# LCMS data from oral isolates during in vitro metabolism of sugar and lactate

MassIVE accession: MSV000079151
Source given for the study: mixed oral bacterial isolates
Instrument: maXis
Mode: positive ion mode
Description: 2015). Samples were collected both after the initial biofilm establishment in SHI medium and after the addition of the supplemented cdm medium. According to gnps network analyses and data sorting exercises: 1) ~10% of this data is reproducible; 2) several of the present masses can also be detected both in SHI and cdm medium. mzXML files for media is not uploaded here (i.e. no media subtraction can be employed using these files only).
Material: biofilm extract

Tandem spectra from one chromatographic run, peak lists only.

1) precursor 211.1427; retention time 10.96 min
(97.993, 10); (98.058, 10); (129.020, 9); (138.125, 11); (139.133, 8); (154.076, 16); (155.081, 13); (167.056, 10); (168.158, 9); (169.105, 12); (171.950, 13); (172.940, 9); (177.087, 10); (183.147, 19); (185.166, 8); (191.143, 9); (193.996, 8); (195.074, 10); (196.120, 13); (200.110, 16); (209.127, 9); (211.142, 100)

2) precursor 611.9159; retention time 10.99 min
(240.189, 25); (241.095, 36); (267.165, 29); (300.240, 26); (321.232, 25); (326.893, 34); (353.295, 29); (354.997, 26); (355.080, 33); (385.184, 26); (408.797, 25); (420.822, 27); (430.905, 29); (507.275, 26); (509.916, 26); (555.164, 59); (557.164, 100); (560.623, 27); (591.539, 29); (601.916, 29); (609.406, 28); (611.912, 28)

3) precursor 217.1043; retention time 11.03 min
(79.976, 10); (139.048, 8); (146.115, 13); (155.047, 8); (159.088, 8); (173.055, 12); (174.985, 9); (176.117, 8); (182.904, 12); (183.038, 9); (186.991, 8); (188.097, 6); (195.124, 9); (204.191, 9); (205.249, 12); (215.085, 5); (217.103, 100)

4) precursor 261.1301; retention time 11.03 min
(51.041, 7); (98.973, 8); (110.106, 9); (116.078, 10); (117.084, 10); (147.031, 10); (149.010, 6); (158.024, 7); (159.113, 8); (168.983, 5); (213.121, 8); (215.070, 8); (235.041, 9); (241.120, 8); (243.044, 5); (244.049, 8); (261.130, 100)

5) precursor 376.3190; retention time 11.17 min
(105.032, 8); (107.965, 14); (173.131, 12); (216.976, 12); (218.971, 12); (220.959, 12); (226.950, 7); (242.908, 10); (248.997, 8); (266.114, 7); (271.082, 8); (284.917, 6); (322.798, 11); (325.985, 9); (337.214, 7); (343.224, 7); (356.272, 13); (357.749, 10); (364.754, 19); (374.304, 13); (374.769, 13); (376.318, 100)

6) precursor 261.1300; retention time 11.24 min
(114.054, 9); (154.068, 10); (167.025, 10); (178.991, 17); (195.102, 11); (203.045, 12); (215.079, 13); (224.045, 6); (233.149, 7); (235.165, 7); (257.918, 5); (259.119, 8); (261.130, 100)

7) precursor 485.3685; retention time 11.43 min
(97.097, 8); (167.920, 8); (190.965, 8); (193.136, 8); (216.980, 8); (222.020, 7); (264.268, 11); (265.269, 12); (267.169, 8); (273.178, 100); (274.181, 7); (275.210, 9); (303.189, 10); (362.260, 8); (371.266, 17); (371.764, 14); (372.355, 7); (372.889, 7); (380.271, 17); (380.773, 19); (380.839, 7); (463.998, 7)

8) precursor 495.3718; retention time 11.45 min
(229.214, 11); (247.226, 3); (266.200, 10); (266.704, 3); (267.163, 11); (268.170, 4); (275.210, 3); (285.174, 31); (303.110, 3); (303.184, 100); (304.188, 29); (305.192, 4); (307.171, 4); (321.196, 29); (321.249, 3); (326.060, 3); (339.203, 5); (371.301, 6); (372.789, 3); (381.326, 4); (413.322, 4); (495.367, 10)

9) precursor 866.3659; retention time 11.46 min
(348.202, 8); (498.152, 9); (520.832, 8); (521.134, 26); (522.136, 21); (523.146, 13); (539.139, 13); (540.150, 9); (542.482, 11); (579.133, 10); (594.169, 17); (595.174, 19); (626.176, 12); (634.431, 9); (638.149, 18); (654.176, 9); (656.167, 100); (657.171, 27); (658.162, 10); (849.549, 8); (862.631, 8); (866.370, 30)

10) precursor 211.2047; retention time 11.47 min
(48.037, 28); (83.061, 54); (95.085, 100); (97.987, 68); (109.100, 73); (114.092, 78); (123.114, 70); (134.093, 59); (138.133, 70); (144.079, 70); (154.071, 40); (163.117, 62); (168.132, 46); (169.087, 51); (183.146, 80); (184.158, 43); (191.176, 64); (193.078, 68); (193.144, 49); (194.109, 44); (194.134, 52); (195.113, 49)

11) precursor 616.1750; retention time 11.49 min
(112.086, 3); (142.084, 3); (155.106, 4); (173.096, 4); (242.106, 3); (273.177, 3); (295.208, 4); (301.066, 4); (350.751, 3); (371.251, 3); (380.272, 3); (386.762, 3); (498.150, 8); (499.156, 6); (499.314, 3); (543.144, 3); (555.160, 6); (557.162, 79); (558.166, 24); (559.162, 10); (614.183, 7); (616.176, 100)

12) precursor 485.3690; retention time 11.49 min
(171.002, 15); (180.957, 14); (184.074, 15); (258.045, 23); (273.179, 100); (275.152, 13); (275.199, 14); (303.178, 13); (304.166, 14); (362.255, 21); (371.268, 28); (371.401, 14); (371.793, 16); (371.926, 14); (372.268, 14); (380.267, 19); (380.300, 22); (380.389, 13); (380.776, 13); (381.285, 12); (382.730, 16); (465.232, 14)
